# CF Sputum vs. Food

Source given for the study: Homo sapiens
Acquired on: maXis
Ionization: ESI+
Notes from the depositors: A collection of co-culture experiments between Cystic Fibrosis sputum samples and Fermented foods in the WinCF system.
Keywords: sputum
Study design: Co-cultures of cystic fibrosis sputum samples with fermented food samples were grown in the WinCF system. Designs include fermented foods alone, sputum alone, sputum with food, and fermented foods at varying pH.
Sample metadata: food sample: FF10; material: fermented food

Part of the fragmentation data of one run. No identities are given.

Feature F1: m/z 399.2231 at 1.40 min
pk 86.0606 22,
pk 161.0086 13,
pk 183.1487 21,
pk 188.1080 14,
pk 189.0033 14,
pk 189.0864 100,
pk 197.1035 21,
pk 215.0511 14,
pk 239.0384 14,
pk 286.1396 37

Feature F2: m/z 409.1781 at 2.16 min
pk 86.0969 13,
pk 126.0547 12,
pk 136.9298 14,
pk 146.0594 28,
pk 158.0793 13,
pk 181.0624 15,
pk 188.0700 100,
pk 189.0729 15,
pk 205.0699 23,
pk 205.0975 16

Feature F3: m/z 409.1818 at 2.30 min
pk 146.0592 44,
pk 147.0634 15,
pk 188.0699 100,
pk 189.0705 21,
pk 190.0898 15,
pk 205.0692 25,
pk 206.0677 13,
pk 213.1373 14,
pk 227.0760 23,
pk 295.1177 14

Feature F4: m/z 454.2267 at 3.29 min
pk 103.0367 50,
pk 107.0831 40,
pk 121.1005 39,
pk 135.1196 53,
pk 153.1271 59,
pk 156.0836 45,
pk 245.1474 100,
pk 252.0564 39,
pk 275.1643 45,
pk 452.2414 45

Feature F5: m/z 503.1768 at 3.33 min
pk 126.1350 13,
pk 127.0419 13,
pk 151.1172 11,
pk 173.0903 11,
pk 173.1296 14,
pk 177.0529 15,
pk 195.0655 100,
pk 196.0697 16,
pk 216.1400 16,
pk 279.1656 10

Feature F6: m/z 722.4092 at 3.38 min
pk 183.1506 12,
pk 189.0862 19,
pk 211.1445 23,
pk 286.1395 100,
pk 287.1417 10,
pk 323.0543 11,
pk 324.1922 20,
pk 437.2763 29,
pk 609.3246 20,
pk 722.4054 36

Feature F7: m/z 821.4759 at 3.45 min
pk 286.1392 100,
pk 287.1425 26,
pk 310.2072 16,
pk 324.1937 64,
pk 423.2614 16,
pk 441.2268 16,
pk 455.2151 19,
pk 609.3198 97,
pk 610.3267 22,
pk 821.4681 29

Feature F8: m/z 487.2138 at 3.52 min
pk 120.0824 12,
pk 145.0651 14,
pk 189.0841 12,
pk 229.1506 12,
pk 286.1401 13,
pk 291.1507 12,
pk 293.1768 15,
pk 339.1917 13,
pk 340.2041 11,
pk 487.2169 100

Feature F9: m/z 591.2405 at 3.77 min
pk 248.0865 10,
pk 277.0618 9,
pk 293.1697 15,
pk 333.0487 10,
pk 349.1014 8,
pk 428.1806 11,
pk 429.1859 11,
pk 430.1976 14,
pk 589.2281 19,
pk 591.2404 100

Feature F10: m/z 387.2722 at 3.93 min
pk 118.0855 11,
pk 129.0901 14,
pk 133.0681 12,
pk 137.0612 36,
pk 178.1154 15,
pk 188.0263 12,
pk 194.0873 14,
pk 205.1305 100,
pk 207.1031 12,
pk 209.0853 12

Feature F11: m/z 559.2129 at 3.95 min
pk 131.0499 17,
pk 137.0587 19,
pk 179.1469 17,
pk 247.0979 19,
pk 293.1758 44,
pk 348.1287 21,
pk 365.1213 55,
pk 366.1218 29,
pk 379.1341 25,
pk 559.2124 100

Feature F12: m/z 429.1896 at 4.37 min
pk 84.9627 10,
pk 85.0286 11,
pk 97.0470 10,
pk 105.0727 11,
pk 137.0650 10,
pk 161.0625 11,
pk 168.0979 13,
pk 210.0639 10,
pk 269.0866 10,
pk 429.1888 100

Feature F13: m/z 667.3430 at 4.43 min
pk 291.1521 15,
pk 292.1571 10,
pk 293.1691 19,
pk 293.2057 10,
pk 355.1401 9,
pk 370.1754 15,
pk 399.1781 100,
pk 400.1807 52,
pk 485.2386 8,
pk 501.1962 8

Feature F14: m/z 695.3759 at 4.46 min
pk 163.1021 3,
pk 170.9758 3,
pk 319.1881 21,
pk 320.1874 7,
pk 322.2022 6,
pk 396.1480 5,
pk 397.1666 3,
pk 399.1786 100,
pk 400.1819 25,
pk 401.1848 10

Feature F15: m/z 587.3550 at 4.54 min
pk 127.0386 9,
pk 163.0713 11,
pk 171.0773 9,
pk 291.1544 100,
pk 292.1622 29,
pk 293.1684 17,
pk 319.1872 97,
pk 320.1908 20,
pk 421.2289 9,
pk 488.2946 10

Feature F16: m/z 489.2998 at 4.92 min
pk 113.0259 28,
pk 177.1123 26,
pk 184.1570 27,
pk 196.0949 28,
pk 196.1673 25,
pk 297.1671 29,
pk 413.2685 56,
pk 470.2854 46,
pk 471.2930 35,
pk 489.3031 100

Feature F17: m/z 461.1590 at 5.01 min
pk 121.0282 100,
pk 227.1452 12,
pk 263.1056 16,
pk 277.0846 18,
pk 291.1021 33,
pk 307.0935 13,
pk 323.1314 49,
pk 333.1764 15,
pk 369.1952 13,
pk 387.2049 25

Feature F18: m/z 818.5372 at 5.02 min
pk 102.0525 10,
pk 375.2181 13,
pk 430.2964 9,
pk 442.1589 9,
pk 451.2123 10,
pk 473.8383 11,
pk 488.2991 100,
pk 489.3011 35,
pk 505.2635 13,
pk 739.8277 10

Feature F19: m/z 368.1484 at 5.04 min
pk 103.0528 39,
pk 117.0382 24,
pk 131.0487 100,
pk 132.0531 14,
pk 137.0587 18,
pk 143.0754 15,
pk 146.0389 14,
pk 149.0523 13,
pk 177.1282 14,
pk 227.1422 17

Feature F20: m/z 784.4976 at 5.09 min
pk 347.8252 7,
pk 412.2814 6,
pk 430.2921 6,
pk 488.2990 100,
pk 489.3026 53,
pk 490.3076 11,
pk 491.2912 7,
pk 504.2610 8,
pk 583.7123 7,
pk 662.2426 7

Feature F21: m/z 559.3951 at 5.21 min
pk 168.0824 10,
pk 263.1556 10,
pk 263.1956 28,
pk 265.1474 16,
pk 265.1822 10,
pk 266.1788 13,
pk 269.0018 10,
pk 319.1875 100,
pk 320.1909 59,
pk 321.1905 11

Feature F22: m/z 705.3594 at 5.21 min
pk 192.8461 8,
pk 245.0994 7,
pk 266.1599 7,
pk 409.1636 100,
pk 410.1665 27,
pk 411.1714 7,
pk 413.1936 37,
pk 414.1973 8,
pk 462.1292 7,
pk 467.1724 9

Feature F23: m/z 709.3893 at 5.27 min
pk 185.0617 3,
pk 341.1693 3,
pk 375.2130 5,
pk 409.1618 27,
pk 410.1627 20,
pk 411.1357 4,
pk 411.1762 10,
pk 413.1933 100,
pk 414.1987 28,
pk 415.1968 10

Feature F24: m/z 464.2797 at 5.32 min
pk 137.0583 22,
pk 187.0537 17,
pk 236.1047 57,
pk 255.0576 16,
pk 258.1172 18,
pk 259.1147 18,
pk 316.1821 100,
pk 316.6805 33,
pk 318.1768 14,
pk 372.1824 17

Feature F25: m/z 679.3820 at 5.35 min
pk 319.1874 18,
pk 320.1945 5,
pk 377.8025 2,
pk 382.1723 3,
pk 383.1831 100,
pk 384.1875 20,
pk 385.1870 2,
pk 437.1865 2

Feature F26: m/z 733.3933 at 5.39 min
pk 375.2124 10,
pk 383.1749 11,
pk 399.1394 8,
pk 409.1619 9,
pk 410.1647 11,
pk 418.1547 7,
pk 437.1936 100,
pk 437.3013 7,
pk 438.1990 37,
pk 439.2037 8

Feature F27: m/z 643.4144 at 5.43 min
pk 83.0115 18,
pk 137.0624 27,
pk 319.1878 100,
pk 320.1934 33,
pk 345.2061 22,
pk 347.1812 25,
pk 347.2173 98,
pk 348.2226 19,
pk 351.2206 17,
pk 627.2019 17

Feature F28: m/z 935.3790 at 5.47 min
pk 263.2105 8,
pk 312.1228 8,
pk 319.1872 13,
pk 501.1506 9,
pk 521.7447 9,
pk 545.2090 9,
pk 622.9135 7,
pk 639.1830 100,
pk 640.1821 62,
pk 641.1922 8

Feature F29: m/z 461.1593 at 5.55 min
pk 93.0702 21,
pk 105.0675 17,
pk 121.0282 100,
pk 137.0598 26,
pk 203.0854 22,
pk 260.0838 27,
pk 263.1048 17,
pk 291.1021 32,
pk 308.1032 33,
pk 323.1264 36

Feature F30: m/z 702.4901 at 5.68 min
pk 105.0177 6,
pk 288.2899 82,
pk 289.2968 13,
pk 299.2594 8,
pk 314.2664 13,
pk 316.2841 40,
pk 317.2820 19,
pk 409.1635 100,
pk 409.2447 6,
pk 410.1659 30
